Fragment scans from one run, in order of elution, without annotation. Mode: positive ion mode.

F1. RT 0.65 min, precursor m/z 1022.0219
# Ion m/z;Abund %
101.005;18
439.920;13
618.799;18
678.749;16
758.865;14
771.246;11
789.269;22
897.006;13
943.993;100
945.004;16

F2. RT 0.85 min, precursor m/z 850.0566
# Ion m/z;Abund %
186.926;56
319.929;35
390.902;35
499.751;30
508.864;30
563.995;36
656.019;46
791.479;55
807.992;100
809.023;47

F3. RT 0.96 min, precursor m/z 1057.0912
# Ion m/z;Abund %
136.076;47
137.076;23
139.082;24
390.474;31
562.513;32
766.721;27
943.756;25
943.996;100
945.961;25
946.007;35

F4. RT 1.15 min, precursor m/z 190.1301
# Ion m/z;Abund %
114.094;100
115.099;29
120.964;30
179.913;36

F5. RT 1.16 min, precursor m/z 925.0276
# Ion m/z;Abund %
229.919;5
301.907;4
350.971;4
403.706;3
453.949;4
675.976;4
677.979;6
789.982;16
922.009;100
923.010;37

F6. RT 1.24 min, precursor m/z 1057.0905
# Ion m/z;Abund %
125.128;22
129.048;21
136.071;33
416.781;33
608.481;24
745.721;24
818.784;23
943.992;100
944.062;19
944.982;19

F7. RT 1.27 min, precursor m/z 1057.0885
# Ion m/z;Abund %
136.072;38
137.082;24
313.121;20
525.110;18
598.716;18
602.115;21
624.103;19
661.767;19
770.285;17
944.000;100

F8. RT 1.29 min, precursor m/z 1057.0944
# Ion m/z;Abund %
136.075;23
137.070;27
506.797;25
605.367;25
837.466;18
852.090;19
943.993;100
944.960;38
946.049;21
1039.950;20

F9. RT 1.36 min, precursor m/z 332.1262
# Ion m/z;Abund %
98.009;44
131.068;53
139.033;37
154.050;100
155.067;42
164.934;47
215.069;37
216.944;48
243.086;40
245.930;45

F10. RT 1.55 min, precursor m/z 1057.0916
# Ion m/z;Abund %
47.068;29
133.977;29
137.078;26
152.913;29
439.799;29
504.800;37
707.584;30
789.963;24
943.996;100
945.013;25

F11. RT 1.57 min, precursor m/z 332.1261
# Ion m/z;Abund %
111.010;36
112.021;43
114.014;37
126.047;45
131.064;100
132.068;39
140.027;40
155.065;58
271.106;52
314.859;40

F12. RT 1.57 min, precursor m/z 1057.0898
# Ion m/z;Abund %
136.076;49
283.110;22
506.040;23
602.887;30
713.739;31
714.010;35
764.568;31
851.149;28
922.030;25
944.002;100

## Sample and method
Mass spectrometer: maXis
Run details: extract: methanol; run type: standard; dose: 10 µM
Project: NIH Pharmacologically Active Library
